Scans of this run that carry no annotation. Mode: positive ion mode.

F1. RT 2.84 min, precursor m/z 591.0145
(108.0146,4%) / (155.9881,23%) / (285.0071,11%) / (287.0059,4%) / (306.9915,100%) / (307.9920,11%) / (308.9878,34%) / (309.9890,5%) / (340.9695,5%) / (358.9816,15%) / (376.9911,17%) / (378.9902,4%)

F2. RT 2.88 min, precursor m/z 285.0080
(65.0031,5%) / (92.0181,47%) / (108.0152,100%) / (109.0184,5%) / (110.0310,7%) / (129.9906,10%) / (155.9878,59%)

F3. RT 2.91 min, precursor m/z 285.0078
(65.0022,6%) / (92.0183,53%) / (108.0155,100%) / (109.0186,7%) / (110.0308,11%) / (129.9907,18%) / (155.9886,64%) / (156.9916,5%) / (157.9816,4%)

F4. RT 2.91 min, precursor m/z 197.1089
(70.0296,41%) / (72.0460,9%) / (98.0302,35%) / (100.0450,12%) / (112.0001,5%) / (124.0839,58%) / (130.9751,6%) / (134.0731,4%) / (141.1143,11%) / (149.0833,5%) / (152.0854,5%) / (153.0414,13%) / (153.1162,5%) / (154.0495,100%) / (155.0557,6%) / (169.1102,18%) / (180.0792,5%) / (195.0926,7%) / (197.1097,49%)

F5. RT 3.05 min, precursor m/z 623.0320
(269.9233,5%) / (287.9354,4%) / (289.9309,7%) / (290.9145,5%) / (291.9247,4%) / (331.9442,13%) / (333.9401,4%) / (351.9503,9%) / (353.9467,5%) / (373.9576,5%) / (393.9629,24%) / (413.9708,17%) / (415.9668,15%) / (455.9831,21%) / (457.9788,6%) / (475.9893,24%) / (477.9848,39%) / (478.9831,5%) / (540.0035,100%) / (541.0067,10%) / (558.0163,35%) / (623.0321,91%)

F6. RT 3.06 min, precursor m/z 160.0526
(74.9763,8%) / (83.9826,20%) / (92.9885,48%) / (98.9915,9%) / (100.9597,5%) / (103.0234,5%) / (112.0032,7%) / (112.9623,9%) / (112.9978,7%) / (115.0280,15%) / (116.0219,6%) / (117.0297,10%) / (118.0382,5%) / (121.0057,9%) / (130.0386,100%) / (130.9758,6%) / (131.0460,11%) / (132.0542,27%) / (143.0490,18%) / (148.9878,7%) / (158.0363,6%) / (160.0537,39%)

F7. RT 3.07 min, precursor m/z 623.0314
(289.9302,9%) / (290.9149,4%) / (291.9269,4%) / (329.9479,5%) / (331.9440,14%) / (333.9398,4%) / (351.9511,9%) / (353.9460,5%) / (373.9575,4%) / (393.9632,25%) / (395.9589,5%) / (413.9695,16%) / (415.9663,14%) / (455.9834,19%) / (457.9788,6%) / (475.9897,23%) / (477.9847,38%) / (540.0040,100%) / (541.0049,8%) / (558.0146,34%) / (623.0310,87%)

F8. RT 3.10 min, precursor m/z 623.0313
(125.9650,4%) / (269.9238,5%) / (289.9298,7%) / (331.9441,13%) / (333.9391,4%) / (351.9520,9%) / (353.9471,5%) / (373.9558,4%) / (391.9656,4%) / (393.9630,25%) / (395.9574,5%) / (413.9708,14%) / (415.9664,14%) / (455.9829,22%) / (457.9771,7%) / (475.9892,24%) / (477.9858,41%) / (540.0042,100%) / (541.0074,9%) / (558.0153,36%) / (623.0312,90%)

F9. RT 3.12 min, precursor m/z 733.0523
(115.0091,11%) / (130.9757,9%) / (148.9875,7%) / (167.0021,5%) / (377.0086,16%) / (622.0290,36%) / (644.0104,100%) / (645.0127,14%)

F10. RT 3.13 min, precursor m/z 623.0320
(269.9236,5%) / (289.9311,8%) / (290.9158,5%) / (329.9497,4%) / (331.9435,12%) / (333.9393,5%) / (351.9516,9%) / (353.9474,4%) / (373.9565,5%) / (393.9633,23%) / (413.9704,16%) / (415.9668,14%) / (455.9832,21%) / (457.9787,6%) / (475.9907,24%) / (477.9855,38%) / (478.9844,4%) / (540.0038,100%) / (541.0078,10%) / (558.0146,33%) / (623.0319,94%)

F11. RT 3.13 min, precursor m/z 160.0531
(82.9480,5%) / (83.9817,22%) / (92.9890,52%) / (98.9900,7%) / (111.9996,14%) / (112.9632,9%) / (115.0275,20%) / (117.0299,10%) / (120.0268,6%) / (130.0389,100%) / (131.0441,9%) / (132.0549,39%) / (143.0473,29%) / (160.0513,24%)

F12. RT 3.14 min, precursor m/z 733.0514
(130.9752,12%) / (148.9882,6%) / (166.9995,5%) / (377.0066,15%) / (622.0285,26%) / (644.0114,100%) / (645.0134,14%)

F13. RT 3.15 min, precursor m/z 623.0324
(125.9651,4%) / (269.9240,4%) / (289.9302,7%) / (290.9164,4%) / (329.9472,5%) / (331.9441,13%) / (333.9398,4%) / (351.9514,8%) / (353.9465,5%) / (373.9553,5%) / (393.9640,23%) / (395.9611,4%) / (413.9698,16%) / (415.9668,14%) / (455.9843,20%) / (457.9781,6%) / (475.9902,22%) / (477.9857,37%) / (540.0040,100%) / (541.0063,9%) / (558.0163,31%) / (623.0318,88%)

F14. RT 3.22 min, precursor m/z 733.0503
(115.0080,6%) / (130.9759,6%) / (148.9884,10%) / (166.9994,4%) / (377.0082,12%) / (622.0278,20%) / (623.0311,6%) / (644.0109,100%) / (645.0095,8%)

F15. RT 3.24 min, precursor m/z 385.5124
(130.9754,58%) / (148.9876,100%) / (167.0019,91%) / (176.9852,54%) / (194.9950,33%) / (295.0983,29%) / (319.0439,37%) / (352.1101,43%) / (356.1024,28%)

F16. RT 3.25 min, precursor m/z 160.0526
(82.9474,11%) / (83.9829,24%) / (86.9453,5%) / (92.9896,46%) / (101.9992,5%) / (103.0259,5%) / (111.9990,13%) / (112.9623,9%) / (115.0252,10%) / (116.0317,5%) / (117.0298,14%) / (130.0382,100%) / (130.9740,8%) / (131.0434,7%) / (132.0546,14%) / (143.0480,23%) / (148.9876,5%) / (158.0362,7%) / (160.0527,36%)

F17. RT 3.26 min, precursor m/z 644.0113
(70.0299,11%) / (84.0476,6%) / (86.0275,6%) / (110.0437,7%) / (120.0537,6%) / (127.0567,5%) / (129.0769,12%) / (155.0583,7%) / (169.0762,6%) / (171.0537,13%) / (211.1268,9%) / (229.0756,5%) / (644.0092,100%)

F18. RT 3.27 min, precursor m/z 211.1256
(65.9697,5%) / (70.0304,65%) / (72.0095,17%) / (84.0482,5%) / (86.0642,44%) / (98.0295,84%) / (104.9850,7%) / (105.0040,8%) / (110.0313,6%) / (112.0011,10%) / (114.0634,34%) / (121.0038,8%) / (127.0601,18%) / (130.9755,9%) / (132.9775,5%) / (134.9971,6%) / (138.1021,72%) / (139.1042,9%) / (148.9880,7%) / (153.0407,9%) / (154.0507,100%) / (155.1306,28%) / (183.1286,34%) / (193.1140,5%) / (195.0929,5%) / (197.1114,7%) / (209.1113,6%) / (211.1264,91%)

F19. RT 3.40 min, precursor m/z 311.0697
(92.0181,17%) / (108.0152,44%) / (127.0235,4%) / (141.0281,5%) / (154.0379,11%) / (155.0446,6%) / (155.9880,36%) / (156.0534,100%) / (157.0565,6%) / (173.0368,11%) / (218.0058,8%) / (230.0627,5%) / (245.0875,11%) / (311.0697,13%)

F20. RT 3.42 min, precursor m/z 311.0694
(92.0184,16%) / (108.0155,47%) / (141.0259,4%) / (154.0378,13%) / (155.0459,7%) / (155.9880,30%) / (156.0538,100%) / (157.0554,8%) / (173.0369,9%) / (218.0030,5%) / (230.0603,4%) / (245.0876,9%) / (311.0676,10%)

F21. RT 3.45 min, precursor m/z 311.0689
(92.0174,20%) / (108.0149,37%) / (130.9753,4%) / (141.0305,5%) / (148.9913,9%) / (154.0374,9%) / (155.0464,6%) / (155.9888,27%) / (156.0529,100%) / (173.0363,8%) / (218.0036,7%) / (238.0694,8%) / (245.0891,7%) / (311.0695,14%)

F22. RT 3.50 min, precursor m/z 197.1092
(70.0297,41%) / (71.0336,6%) / (72.0455,16%) / (92.9880,7%) / (98.0292,73%) / (100.0444,12%) / (111.9989,5%) / (124.0855,56%) / (127.0608,7%) / (141.0049,5%) / (141.1123,13%) / (149.0907,5%) / (153.0422,13%) / (153.1171,5%) / (154.0508,100%) / (155.0546,11%) / (169.1110,32%) / (197.1095,37%)

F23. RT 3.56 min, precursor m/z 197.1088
(70.0304,40%) / (72.0461,27%) / (92.9881,5%) / (98.0298,48%) / (99.0317,5%) / (100.0457,23%) / (111.9987,4%) / (124.0847,42%) / (124.9909,5%) / (141.1146,16%) / (148.9874,5%) / (152.0874,4%) / (153.0420,16%) / (154.0500,100%) / (155.0572,6%) / (169.1108,15%) / (180.0826,6%) / (195.0961,7%) / (197.1087,33%)

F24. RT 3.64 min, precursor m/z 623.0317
(269.9240,5%) / (287.9345,5%) / (289.9308,7%) / (290.9151,4%) / (291.9262,5%) / (331.9441,14%) / (333.9390,4%) / (351.9509,11%) / (393.9635,24%) / (413.9699,14%) / (415.9655,13%) / (455.9827,22%) / (457.9772,6%) / (475.9904,23%) / (477.9843,38%) / (540.0043,100%) / (541.0065,9%) / (558.0146,31%) / (559.0201,4%) / (623.0312,96%)

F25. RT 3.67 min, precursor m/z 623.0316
(269.9224,4%) / (287.9341,5%) / (289.9301,8%) / (290.9157,5%) / (291.9283,4%) / (329.9486,5%) / (331.9431,13%) / (351.9503,8%) / (353.9468,4%) / (373.9536,4%) / (393.9638,22%) / (395.9588,5%) / (413.9717,15%) / (415.9659,15%) / (455.9833,20%) / (457.9778,7%) / (475.9889,23%) / (477.9853,37%) / (540.0038,100%) / (541.0054,10%) / (558.0153,30%) / (623.0321,91%)

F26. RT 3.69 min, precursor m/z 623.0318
(125.9651,4%) / (269.9230,5%) / (287.9350,5%) / (289.9299,6%) / (290.9142,4%) / (329.9485,5%) / (331.9440,12%) / (333.9388,4%) / (351.9507,9%) / (353.9476,5%) / (393.9639,25%) / (395.9615,5%) / (413.9718,15%) / (415.9659,13%) / (455.9830,17%) / (457.9779,7%) / (475.9889,22%) / (477.9848,38%) / (540.0041,100%) / (541.0066,9%) / (558.0156,36%) / (623.0317,87%)

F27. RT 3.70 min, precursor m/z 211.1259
(70.0150,5%) / (70.0304,30%) / (72.0107,10%) / (82.0311,5%) / (86.0630,24%) / (98.0298,61%) / (104.9827,6%) / (110.0324,6%) / (114.0630,35%) / (122.9964,7%) / (130.9749,13%) / (134.9979,6%) / (137.0438,5%) / (138.1036,57%) / (139.1058,9%) / (149.0836,7%) / (153.0422,22%) / (154.0507,69%) / (155.0559,6%) / (155.1305,19%) / (166.1012,12%) / (167.1322,10%) / (169.1084,5%) / (183.1289,29%) / (194.0968,12%) / (197.1088,5%) / (211.1262,100%)

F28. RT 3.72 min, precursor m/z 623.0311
(125.9650,5%) / (269.9226,4%) / (289.9302,7%) / (290.9139,5%) / (331.9439,12%) / (351.9508,10%) / (393.9633,23%) / (413.9702,15%) / (415.9668,14%) / (455.9823,20%) / (457.9790,6%) / (475.9896,22%) / (477.9852,35%) / (540.0037,100%) / (541.0057,8%) / (558.0141,32%) / (623.0319,86%)

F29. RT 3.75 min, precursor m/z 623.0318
(269.9238,4%) / (287.9349,5%) / (289.9306,8%) / (290.9153,4%) / (329.9477,4%) / (331.9432,12%) / (351.9504,8%) / (353.9470,5%) / (373.9570,5%) / (393.9632,25%) / (395.9601,5%) / (413.9713,14%) / (415.9666,15%) / (455.9829,22%) / (457.9779,5%) / (475.9907,23%) / (477.9848,36%) / (478.9830,4%) / (540.0043,100%) / (541.0056,10%) / (558.0148,31%) / (623.0320,92%)

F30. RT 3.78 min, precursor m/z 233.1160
(91.0226,43%) / (103.0249,6%) / (105.0402,24%) / (115.0263,14%) / (117.0422,30%) / (128.0355,5%) / (129.0431,14%) / (141.0446,8%) / (153.0464,7%) / (154.0540,5%) / (155.0622,25%) / (165.0462,6%) / (178.0564,30%) / (179.0630,9%) / (189.0497,6%) / (190.0585,16%) / (191.0652,77%) / (192.0715,17%) / (193.0782,4%) / (202.0594,15%) / (203.0665,88%) / (204.0741,64%) / (205.0815,47%) / (206.0855,6%) / (215.0678,8%) / (216.0751,12%) / (217.0831,42%) / (218.0912,100%) / (219.0947,11%) / (233.1157,64%)

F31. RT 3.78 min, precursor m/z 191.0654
(115.0252,4%) / (152.0376,3%) / (165.0468,31%) / (166.0526,2%) / (178.0556,6%) / (189.0495,46%) / (191.0647,100%)

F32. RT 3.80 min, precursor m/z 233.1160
(91.0229,39%) / (103.0240,4%) / (105.0408,23%) / (115.0263,14%) / (117.0421,29%) / (128.0354,5%) / (129.0437,17%) / (141.0448,10%) / (153.0467,7%) / (155.0621,24%) / (178.0565,27%) / (179.0629,9%) / (189.0498,6%) / (190.0583,15%) / (191.0655,74%) / (192.0722,20%) / (193.0813,4%) / (202.0596,10%) / (203.0663,78%) / (204.0738,67%) / (205.0819,54%) / (206.0858,5%) / (215.0682,8%) / (216.0753,7%) / (217.0830,38%) / (218.0910,100%) / (219.0927,10%) / (231.0987,7%) / (233.1157,58%)

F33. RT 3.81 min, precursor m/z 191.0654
(115.0266,3%) / (152.0397,3%) / (165.0479,33%) / (166.0510,3%) / (178.0562,6%) / (189.0498,58%) / (191.0653,100%)

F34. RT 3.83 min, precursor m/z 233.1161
(91.0226,40%) / (103.0249,6%) / (105.0403,26%) / (115.0263,16%) / (117.0421,25%) / (128.0350,7%) / (129.0433,13%) / (141.0454,8%) / (153.0465,4%) / (155.0620,24%) / (178.0571,28%) / (179.0625,10%) / (189.0505,6%) / (190.0577,15%) / (191.0657,83%) / (192.0715,19%) / (202.0589,14%) / (203.0664,86%) / (204.0734,51%) / (205.0815,47%) / (206.0844,7%) / (215.0666,7%) / (216.0754,9%) / (217.0835,40%) / (218.0915,100%) / (219.0946,8%) / (231.1002,4%) / (233.1158,51%)

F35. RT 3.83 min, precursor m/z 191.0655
(152.0395,3%) / (165.0473,33%) / (178.0571,5%) / (189.0498,58%) / (191.0650,100%)

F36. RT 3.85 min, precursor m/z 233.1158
(79.0193,5%) / (91.0228,33%) / (92.0255,6%) / (103.0241,14%) / (105.0403,10%) / (115.0259,12%) / (117.0418,29%) / (128.0378,6%) / (129.0444,15%) / (130.9742,9%) / (141.0454,5%) / (142.0534,9%) / (148.9891,9%) / (153.0473,5%) / (154.0519,8%) / (155.0617,17%) / (156.0673,4%) / (158.9450,5%) / (165.0474,5%) / (178.0573,29%) / (179.0650,10%) / (189.0542,5%) / (190.0586,10%) / (191.0651,80%) / (192.0713,30%) / (202.0586,12%) / (203.0668,70%) / (204.0750,57%) / (205.0200,5%) / (205.0816,58%) / (215.0686,11%) / (216.0758,6%) / (217.0832,42%) / (218.0913,100%) / (219.0970,9%) / (233.1162,58%)

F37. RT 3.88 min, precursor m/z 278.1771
(84.0479,7%) / (91.0227,48%) / (103.0246,4%) / (105.0402,55%) / (106.0439,5%) / (115.0258,13%) / (117.0419,66%) / (118.0452,5%) / (129.0437,21%) / (141.0449,8%) / (155.0620,37%) / (156.0656,5%) / (178.0562,30%) / (179.0640,33%) / (190.0579,6%) / (191.0656,100%) / (192.0711,25%) / (193.0803,14%) / (203.0667,30%) / (204.0743,34%) / (205.0821,55%) / (206.0860,9%) / (207.0983,5%) / (217.0841,11%) / (218.0912,67%) / (219.0948,10%) / (231.1004,5%) / (233.1158,68%) / (234.1199,10%) / (278.1763,33%)

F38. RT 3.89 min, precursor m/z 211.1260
(70.0299,60%) / (86.0646,21%) / (92.9893,10%) / (98.0289,69%) / (112.0010,6%) / (114.0223,6%) / (114.0628,31%) / (122.9983,8%) / (123.0191,5%) / (125.0427,8%) / (126.0527,11%) / (130.9757,10%) / (134.9970,16%) / (137.0439,10%) / (138.1031,56%) / (148.9939,7%) / (150.0420,5%) / (153.0425,12%) / (154.0506,78%) / (155.1313,18%) / (164.0727,5%) / (166.0994,7%) / (183.1291,42%) / (209.1121,6%) / (211.1253,100%)

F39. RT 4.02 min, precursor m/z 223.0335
(73.0119,6%) / (112.9618,5%) / (121.0075,5%) / (130.9748,13%) / (148.9886,6%) / (150.9987,13%) / (167.0024,5%) / (169.0135,6%) / (190.9805,55%) / (191.9814,6%) / (192.9591,5%) / (192.9804,9%) / (196.9561,6%) / (206.9772,4%) / (207.0145,60%) / (208.9927,100%) / (209.9982,5%)

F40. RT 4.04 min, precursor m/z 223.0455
(73.0124,5%) / (130.9752,6%) / (132.9897,6%) / (150.9999,8%) / (169.0124,9%) / (190.9807,70%) / (191.9821,6%) / (192.9802,8%) / (196.9570,5%) / (207.0138,62%) / (208.0127,6%) / (208.9931,100%) / (209.9923,11%) / (210.9906,9%)

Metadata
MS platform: impact HD
Run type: pooled QC
Project: Human Skin Microbiome Isolates
Tags: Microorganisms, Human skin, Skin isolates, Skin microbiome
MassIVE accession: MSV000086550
